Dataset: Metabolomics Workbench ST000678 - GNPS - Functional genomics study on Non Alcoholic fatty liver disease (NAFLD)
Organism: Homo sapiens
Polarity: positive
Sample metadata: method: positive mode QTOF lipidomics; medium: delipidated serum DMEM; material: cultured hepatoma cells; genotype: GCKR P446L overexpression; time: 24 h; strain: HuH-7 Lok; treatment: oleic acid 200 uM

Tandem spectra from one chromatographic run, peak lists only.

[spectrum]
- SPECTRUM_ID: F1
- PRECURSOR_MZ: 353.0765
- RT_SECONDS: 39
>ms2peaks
{74.094, 1}
{75.099, 1}
{113.064, 1}
{121.104, 1}
{123.082, 2}
{128.052, 2}
{133.062, 1}
{160.044, 3}
{174.057, 3}
{176.069, 1}
{177.068, 1}
{185.090, 1}
{204.089, 1}
{209.154, 1}
{211.101, 2}
{217.066, 1}
{226.164, 1}
{232.917, 2}
{236.200, 2}
{237.139, 1}
{252.135, 1}
{254.215, 1}
{263.124, 2}
{279.104, 1}
{292.977, 2}
{300.220, 3}
{309.133, 6}
{318.170, 1}
{318.241, 1}
{335.184, 2}
{335.298, 2}
{336.123, 1}
{336.212, 1}
{336.253, 4}
{336.288, 3}
{353.078, 100}

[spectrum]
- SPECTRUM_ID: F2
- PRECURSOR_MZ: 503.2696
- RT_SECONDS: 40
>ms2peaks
{72.082, 12}
{88.077, 2}
{88.113, 100}
{89.112, 42}
{119.085, 3}
{415.210, 7}
{416.216, 4}
{437.192, 2}
{501.711, 2}
{503.268, 5}

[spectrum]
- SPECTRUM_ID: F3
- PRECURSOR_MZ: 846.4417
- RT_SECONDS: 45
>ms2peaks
{119.085, 9}
{135.080, 3}
{281.138, 7}
{295.116, 2}
{397.200, 2}
{415.211, 100}
{432.238, 40}
{846.444, 20}

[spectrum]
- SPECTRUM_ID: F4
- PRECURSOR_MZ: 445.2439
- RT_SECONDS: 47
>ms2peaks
{59.063, 15}
{197.079, 1}
{427.250, 1}
{445.248, 100}

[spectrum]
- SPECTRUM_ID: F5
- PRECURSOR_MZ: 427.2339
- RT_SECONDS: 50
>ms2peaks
{59.063, 21}
{212.166, 1}
{284.188, 1}
{364.277, 1}
{382.290, 1}
{409.347, 1}
{410.317, 1}
{410.333, 1}
{427.237, 100}

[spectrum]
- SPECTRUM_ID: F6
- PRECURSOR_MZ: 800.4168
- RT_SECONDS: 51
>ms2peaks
{119.085, 8}
{135.079, 2}
{281.138, 6}
{313.119, 10}
{333.280, 1}
{350.306, 2}
{368.311, 1}
{369.183, 50}
{384.271, 1}
{385.191, 1}
{386.210, 29}
{386.327, 10}
{397.201, 2}
{415.211, 100}
{432.238, 33}
{437.188, 2}
{438.196, 2}
{454.173, 1}
{740.281, 1}
{783.380, 2}
{800.415, 46}

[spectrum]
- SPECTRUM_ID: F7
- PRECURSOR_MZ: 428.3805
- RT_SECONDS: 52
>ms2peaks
{59.063, 47}
{60.068, 3}
{60.082, 2}
{87.042, 1}
{88.114, 3}
{102.129, 2}
{119.084, 1}
{135.084, 3}
{161.090, 2}
{165.092, 1}
{213.159, 1}
{221.117, 5}
{239.132, 4}
{257.055, 1}
{281.047, 1}
{285.132, 12}
{313.122, 5}
{322.030, 1}
{327.068, 1}
{335.224, 2}
{365.210, 1}
{368.014, 2}
{368.208, 1}
{369.184, 7}
{375.288, 2}
{383.301, 2}
{383.320, 1}
{392.323, 2}
{410.297, 1}
{411.171, 1}
{411.205, 2}
{411.271, 3}
{411.297, 1}
{411.321, 1}
{411.333, 3}
{428.381, 100}

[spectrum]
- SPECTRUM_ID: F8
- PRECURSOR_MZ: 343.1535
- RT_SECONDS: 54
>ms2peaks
{59.063, 2}
{83.051, 2}
{88.113, 2}
{105.034, 23}
{129.062, 2}
{163.075, 100}
{175.007, 1}
{176.088, 6}
{204.091, 2}
{221.120, 2}
{227.053, 3}
{234.067, 1}
{240.989, 1}
{241.985, 2}
{246.114, 4}
{252.083, 1}
{263.147, 13}
{287.065, 4}
{290.254, 1}
{301.153, 1}
{302.145, 22}
{308.269, 3}
{325.288, 3}
{326.154, 1}
{326.285, 1}

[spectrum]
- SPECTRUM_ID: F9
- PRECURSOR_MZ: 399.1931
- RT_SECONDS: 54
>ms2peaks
{59.061, 2}
{83.052, 3}
{88.111, 1}
{119.087, 17}
{128.063, 1}
{129.070, 1}
{133.067, 1}
{175.015, 4}
{175.056, 3}
{185.126, 1}
{199.070, 2}
{212.167, 2}
{227.047, 8}
{235.146, 6}
{239.161, 2}
{250.097, 1}
{253.161, 1}
{256.964, 4}
{257.046, 1}
{265.141, 1}
{283.108, 5}
{287.069, 18}
{298.161, 1}
{299.163, 3}
{317.112, 10}
{317.134, 1}
{338.964, 10}
{339.206, 1}
{343.130, 100}
{363.144, 1}
{364.276, 2}
{381.319, 2}
{382.264, 2}
{382.297, 14}
{399.194, 88}

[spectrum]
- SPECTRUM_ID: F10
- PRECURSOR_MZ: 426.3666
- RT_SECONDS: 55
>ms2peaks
{59.062, 90}
{89.060, 6}
{133.085, 10}
{171.172, 6}
{177.107, 5}
{215.201, 6}
{245.198, 5}
{283.177, 33}
{333.282, 3}
{345.274, 3}
{350.305, 9}
{352.081, 3}
{391.314, 3}
{409.154, 8}
{409.314, 100}

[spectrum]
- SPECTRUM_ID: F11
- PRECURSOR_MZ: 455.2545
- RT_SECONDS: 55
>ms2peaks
{59.063, 21}
{88.113, 4}
{119.083, 1}
{299.198, 1}
{384.326, 2}
{403.271, 1}
{421.303, 1}
{437.332, 1}
{438.226, 2}
{438.335, 1}
{453.713, 1}
{455.254, 100}

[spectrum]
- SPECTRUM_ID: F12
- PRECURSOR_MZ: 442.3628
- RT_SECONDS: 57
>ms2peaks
{57.072, 1}
{59.063, 20}
{71.087, 1}
{74.098, 1}
{88.114, 2}
{119.086, 17}
{133.067, 2}
{133.100, 1}
{135.080, 2}
{153.090, 1}
{159.116, 1}
{180.978, 1}
{182.973, 3}
{187.111, 1}
{198.988, 1}
{199.106, 1}
{200.989, 3}
{217.125, 2}
{236.232, 1}
{263.125, 10}
{275.181, 1}
{295.093, 1}
{313.107, 1}
{313.126, 1}
{339.122, 1}
{341.197, 2}
{364.029, 1}
{382.148, 3}
{382.172, 2}
{382.269, 4}
{397.202, 20}
{425.222, 2}
{425.238, 2}
{425.339, 2}
{425.354, 2}
{442.366, 100}
